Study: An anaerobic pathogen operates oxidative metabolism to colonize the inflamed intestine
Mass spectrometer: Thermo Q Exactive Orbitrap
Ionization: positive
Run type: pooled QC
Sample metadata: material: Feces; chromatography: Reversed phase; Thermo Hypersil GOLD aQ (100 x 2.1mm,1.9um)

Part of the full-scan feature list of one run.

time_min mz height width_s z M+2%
6.61 211.1329 6.0e5 6 - -
6.61 193.1225 4.5e5 6 - -
6.61 354.2029 3.7e5 4 - -
6.64 118.0862 1.9e6 25 - -
6.64 565.1552 1.5e6 4 1 -
6.64 252.0866 1.3e6 6 - -
6.64 378.7071 1.1e6 7 2 -
6.64 311.1212 7.6e5 6 - -
6.64 177.0547 6.2e5 6 - -
6.66 346.1761 1.0e6 6 - -
6.66 252.1594 7.3e5 6 - -
6.66 389.2393 5.0e5 9 - -
6.66 756.4071 3.5e5 7 - -
6.69 271.1728 2.7e6 6 - -
6.69 302.2074 2.0e6 4 - -
6.69 581.3402 8.6e5 9 - -
6.69 291.1738 6.6e5 7 - -
6.69 673.3609 4.7e5 5 - -
6.69 539.3230 3.1e5 9 1 -
6.71 229.0975 2.7e6 4 - -
6.71 269.0898 2.3e6 6 1 -
6.71 235.1111 2.2e6 4 - -
6.71 83.0609 6.6e5 67 1 -
6.71 430.2660 4.8e5 6 - -
6.71 288.1812 4.7e5 4 - -
6.71 81.5211 4.4e5 83 - -
6.71 475.2396 4.3e5 6 - -
6.71 80.0498 3.5e5 106 - -
6.76 387.2601 8.9e5 6 - -
6.76 388.2533 7.3e5 6 - -
6.76 225.1123 5.6e5 4 - -
6.76 243.1229 4.9e5 4 - -
6.76 207.1017 4.0e5 4 - -
6.76 260.1494 3.7e5 9 - -
6.78 360.2129 4.4e5 5 - -
6.78 373.2446 3.2e5 5 - -
6.81 234.1489 1.5e6 6 - -
6.81 252.1595 5.0e5 5 - -
6.81 632.2775 3.9e5 6 - -
6.83 346.1973 1.1e6 8 1 -
6.83 239.1390 6.6e5 6 - -
6.83 302.1135 5.4e5 4 - -
6.83 388.2211 4.5e5 9 - -
6.83 337.1758 3.9e5 6 - -
6.86 211.1330 7.9e5 4 - -
6.86 229.1436 4.6e5 4 - -
6.86 557.3020 3.9e5 6 - -
6.88 193.1225 8.7e5 6 - -
6.88 218.1024 5.8e5 6 - -
6.91 282.1700 1.6e6 4 - -
6.91 305.1359 1.3e6 4 - -
6.91 326.1709 4.4e5 6 - -
6.91 447.2449 3.4e5 6 - -
6.93 315.1662 2.4e6 6 - -
6.93 328.2229 1.3e6 6 - -
6.93 679.8671 7.4e5 6 2 -
6.93 517.3020 4.2e5 7 - -
6.93 304.1657 4.1e5 6 - -
6.93 171.1381 3.9e5 6 - -
6.93 297.1445 3.3e5 6 - -
6.96 587.1372 9.2e5 5 - -
6.98 321.1478 1.1e6 6 - -
7.01 246.1701 6.5e5 9 - -
7.01 211.1330 6.5e5 7 - -
7.01 193.1225 3.8e5 6 - -
7.03 346.1971 1.3e6 7 - -
7.03 407.2001 4.5e5 12 1 -
7.03 189.1486 4.4e5 6 - -
7.03 359.2058 4.0e5 6 - -
7.06 360.2127 6.9e5 6 - -
7.06 375.1296 3.8e5 4 - -
7.06 680.3248 3.5e5 4 - -
7.08 118.0862 1.8e6 7 - -
7.08 447.2448 3.2e5 6 - -
7.11 378.1295 7.7e5 9 - -
7.13 685.3755 8.3e5 8 2 -
7.13 444.2817 7.0e5 5 - -
7.13 446.2570 4.1e5 7 - -
7.16 211.1330 2.7e6 4 - -
7.16 193.1225 1.9e6 6 - -
7.16 246.1701 1.4e6 4 - -
7.16 574.9406 5.8e5 6 3 -
7.16 133.1012 3.9e5 4 - -
7.16 378.1666 3.1e5 9 1 -
7.18 538.2859 1.5e6 6 - -
7.18 209.1537 7.6e5 4 - -
7.18 360.2127 6.0e5 6 1 -
7.18 235.1805 4.2e5 6 - -
7.21 174.0550 2.2e6 6 - -
7.21 495.7719 2.2e6 4 - -
7.21 207.1380 1.2e6 4 - -
7.21 248.1142 1.2e6 6 - -
7.21 387.2011 1.1e6 4 - -
7.21 394.7425 8.4e5 9 2 -
7.21 329.1343 3.7e5 6 - -
7.23 435.2581 2.0e6 6 2 -
7.23 118.0862 1.8e6 10 - -
7.23 330.2386 1.1e6 6 1 -
7.23 460.2757 6.1e5 7 1 -
7.23 461.2460 3.2e5 4 - -
